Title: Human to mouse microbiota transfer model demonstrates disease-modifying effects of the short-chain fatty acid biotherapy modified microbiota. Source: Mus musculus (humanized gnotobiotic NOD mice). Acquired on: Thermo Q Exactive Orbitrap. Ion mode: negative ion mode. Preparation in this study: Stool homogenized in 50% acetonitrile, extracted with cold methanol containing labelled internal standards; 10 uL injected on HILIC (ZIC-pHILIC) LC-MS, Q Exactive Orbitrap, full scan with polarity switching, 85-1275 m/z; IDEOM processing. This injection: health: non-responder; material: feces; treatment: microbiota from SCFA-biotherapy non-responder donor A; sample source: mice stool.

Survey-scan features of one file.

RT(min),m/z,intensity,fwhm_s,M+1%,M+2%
8.15,157.014,4.1e5,19,-,-
8.15,359.096,3.4e5,29,-,-
8.15,301.036,3.0e5,35,-,-
8.15,232.047,2.9e5,11,-,-
8.15,350.124,2.5e5,15,-,-
8.15,118.981,2.2e5,11,-,-
8.15,247.072,2.1e5,9,-,-
8.16,311.124,2.1e6,27,-,-
8.16,255.088,1.6e6,23,-,-
8.16,210.088,1.4e6,15,-,-
8.16,227.067,1.1e6,22,-,-
8.16,258.062,5.9e5,16,-,-
8.16,211.098,3.1e5,14,-,-
8.16,185.082,2.4e5,20,-,-
8.18,242.066,1.9e6,33,-,-
8.18,237.099,1.0e6,18,-,-
8.18,114.068,8.8e5,17,-,-
8.18,111.020,6.6e5,15,-,-
8.18,197.065,3.6e5,15,-,-
8.18,306.097,3.1e5,20,-,-
8.18,162.023,2.8e5,16,-,-
8.18,108.045,2.3e5,16,-,-
8.18,234.043,2.2e5,11,-,-
8.18,215.129,2.0e5,7,-,-
8.19,237.124,6.2e5,41,-,-
8.19,162.056,5.6e5,14,-,-
8.19,174.049,3.9e5,15,-,-
8.19,267.099,3.0e5,22,-,-
8.19,218.013,3.0e5,15,-,-
8.19,303.087,2.9e5,7,-,-
8.19,247.061,2.5e5,9,-,-
8.19,331.083,2.2e5,13,-,-
8.21,229.144,2.2e6,21,13,-
8.21,273.097,8.6e5,28,-,-
8.21,367.151,3.7e5,42,-,-
8.21,168.030,3.5e5,39,-,-
8.21,312.127,3.4e5,25,-,-
8.21,224.066,2.8e5,17,-,-
8.21,333.156,2.6e5,5,-,-
8.21,220.028,2.6e5,13,-,-
8.21,338.124,2.6e5,29,-,-
8.21,164.035,2.5e5,6,-,-
8.21,435.177,2.3e5,8,-,-
8.22,137.024,2.5e5,12,-,-
8.22,346.095,2.5e5,17,-,-
8.22,380.135,2.1e5,15,-,-
8.22,294.063,2.0e5,7,-,-
8.24,222.124,5.2e5,31,-,-
8.24,321.145,4.4e5,33,-,-
8.24,267.018,3.3e5,22,-,-
8.24,283.094,2.7e5,11,-,-
8.25,412.124,3.0e5,37,-,-
8.25,282.060,2.8e5,43,-,-
8.25,246.044,2.5e5,28,-,-
8.27,176.075,1.9e6,16,13,-
8.27,211.028,6.3e5,15,-,-
8.27,260.077,5.1e5,22,-,-
8.27,205.017,3.6e5,16,-,-
8.27,535.146,2.6e5,13,-,-
8.27,288.081,2.6e5,7,-,-
8.27,140.035,2.5e5,7,-,-
8.27,271.061,2.2e5,6,-,-
8.27,343.129,2.0e5,5,-,-
8.28,145.014,1.6e6,13,-,-
8.28,399.080,9.5e5,20,-,-
8.28,258.961,6.2e5,12,-,-
8.28,271.130,6.1e5,36,-,-
8.28,260.959,5.8e5,11,-,-
8.28,234.077,4.1e5,30,-,-
8.28,236.023,3.2e5,19,-,-
8.28,254.570,3.0e5,13,-,-
8.28,185.009,2.8e5,12,-,-
8.28,152.035,2.6e5,15,-,-
8.28,135.012,2.4e5,6,-,-
8.28,402.165,2.3e5,7,-,-
8.28,134.047,2.2e5,14,-,-
8.28,204.033,2.2e5,5,-,-
8.30,333.134,1.7e6,18,22,-
8.30,152.072,4.2e5,21,-,-
8.30,258.044,4.0e5,15,-,-
8.30,251.113,3.8e5,21,-,-
8.30,300.072,3.2e5,37,-,-
8.30,157.075,3.0e5,12,-,-
8.30,414.140,2.5e5,13,-,-
8.30,284.145,2.2e5,17,-,-
8.30,113.061,2.1e5,6,-,-
8.30,294.180,2.0e5,12,-,-
8.31,163.007,7.0e5,11,-,-
8.31,379.176,5.4e5,26,-,-
8.31,271.094,4.5e5,36,-,-
8.31,594.240,2.5e5,14,-,-
8.31,109.029,2.5e5,25,-,-
8.31,127.004,2.5e5,9,-,-
8.31,136.040,2.3e5,11,-,-
8.31,114.020,2.1e5,7,-,-
8.33,517.133,5.3e5,28,-,-
8.33,514.324,5.3e5,178,-,-
8.33,253.217,2.9e5,20,-,-
8.33,158.061,2.1e5,7,-,-
8.33,226.048,2.1e5,12,-,-
8.34,158.046,5.3e5,32,-,-
8.34,126.067,3.3e5,10,-,-
8.34,350.072,3.0e5,8,-,-
8.34,378.177,2.5e5,14,-,-
8.34,400.083,2.4e5,9,-,-
8.34,298.091,2.3e5,9,-,-
8.36,230.066,7.9e5,31,-,-
8.36,217.091,6.7e5,33,-,-
8.36,350.184,3.8e5,20,-,-
8.36,284.126,3.4e5,58,-,-
8.36,331.151,2.7e5,11,-,-
8.36,349.161,2.4e5,28,-,-
8.37,315.154,5.1e5,30,-,-
8.37,372.214,3.0e5,10,-,-
8.37,186.049,2.3e5,7,-,-
8.37,316.103,2.2e5,6,-,-
8.37,280.118,2.0e5,13,-,-
8.39,233.012,7.3e5,17,-,-
8.39,365.196,4.2e5,57,-,-
8.39,376.103,2.4e5,7,-,-
8.39,202.051,2.0e5,6,-,-
8.40,103.040,7.0e5,19,-,-
8.40,141.019,5.8e5,20,-,-
8.40,579.134,5.4e5,20,-,-
8.40,186.041,4.9e5,22,-,-
8.40,155.071,4.6e5,37,-,-
8.40,249.087,4.6e5,43,-,-
8.40,323.124,3.8e5,17,-,-
8.40,314.136,2.7e5,9,-,-
8.40,219.078,2.5e5,16,-,-
8.40,298.129,2.5e5,5,-,-
8.40,165.041,2.5e5,10,-,-
8.40,398.137,2.4e5,16,-,-
8.40,306.097,2.3e5,6,-,-
8.42,266.103,2.7e5,33,-,-
8.42,339.120,2.3e5,16,-,-
8.42,367.103,2.1e5,16,-,-
8.43,399.584,3.3e5,18,-,-
8.43,277.119,3.0e5,19,-,-
8.43,116.050,2.3e5,5,-,-
8.43,280.013,2.2e5,15,-,-
8.45,399.101,1.4e6,13,-,-
8.45,183.030,9.0e5,22,-,-
8.45,219.106,3.3e5,39,-,-
8.45,112.040,2.3e5,29,-,-
8.47,222.044,2.8e6,18,10,-
8.47,178.041,2.4e5,13,-,-
8.47,799.170,2.2e5,11,-,-
8.48,216.051,1.4e6,21,-,-
8.48,385.112,7.0e5,27,-,-
8.48,191.061,5.8e5,22,-,-
8.48,167.046,5.2e5,15,-,-
8.48,169.014,4.1e5,16,-,-
8.48,183.041,3.9e5,18,-,-
8.48,610.148,2.2e5,11,-,-
8.48,197.012,2.2e5,5,-,-
8.50,208.061,9.4e5,20,-,-
8.50,125.900,8.7e5,146,-,-
8.50,136.991,8.5e5,13,-,-
8.50,293.066,3.8e5,39,-,-
8.50,126.953,3.5e5,14,-,-
8.50,367.212,2.6e5,55,-,-
8.50,210.016,2.4e5,10,-,-
8.50,210.041,2.2e5,16,-,-
8.51,182.046,2.5e6,17,8,-
8.51,211.072,2.0e6,41,-,-
8.51,383.127,1.0e6,31,-,-
8.51,220.028,6.0e5,14,-,-
8.51,563.149,3.9e5,19,-,-
8.51,139.051,3.8e5,32,-,-
8.51,319.130,3.2e5,27,-,-
8.51,238.061,2.7e5,10,-,-
8.51,201.088,2.3e5,12,-,-
8.51,333.192,2.3e5,10,-,-
8.53,190.072,8.5e5,24,-,-
8.53,178.051,5.6e5,25,-,-
8.53,300.109,5.3e5,32,-,-
8.53,108.045,2.6e5,15,-,-
8.53,397.162,2.6e5,57,-,-
8.53,465.151,2.3e5,5,-,-
8.53,489.198,2.2e5,10,-,-
8.54,192.066,1.1e6,16,-,-
8.54,374.180,6.4e5,18,-,-
8.54,283.566,4.6e5,16,-,-
8.54,183.077,3.7e5,28,-,-
8.54,382.116,2.7e5,16,-,-
8.56,111.009,3.4e5,16,-,-
8.56,343.082,2.8e5,25,-,-
8.56,253.083,2.7e5,25,-,-
8.56,357.098,2.1e5,13,-,-
8.56,143.108,2.1e5,9,-,-
8.57,237.060,2.6e6,15,-,-
8.57,248.103,9.5e5,18,-,-
8.57,206.997,5.9e5,16,-,-
8.57,212.076,2.7e5,28,-,-
8.57,235.119,2.6e5,30,-,-
8.57,127.897,2.4e5,50,-,-
8.57,610.235,2.1e5,28,-,-
8.59,142.051,1.8e6,68,-,-
8.59,283.064,1.5e6,26,-,-
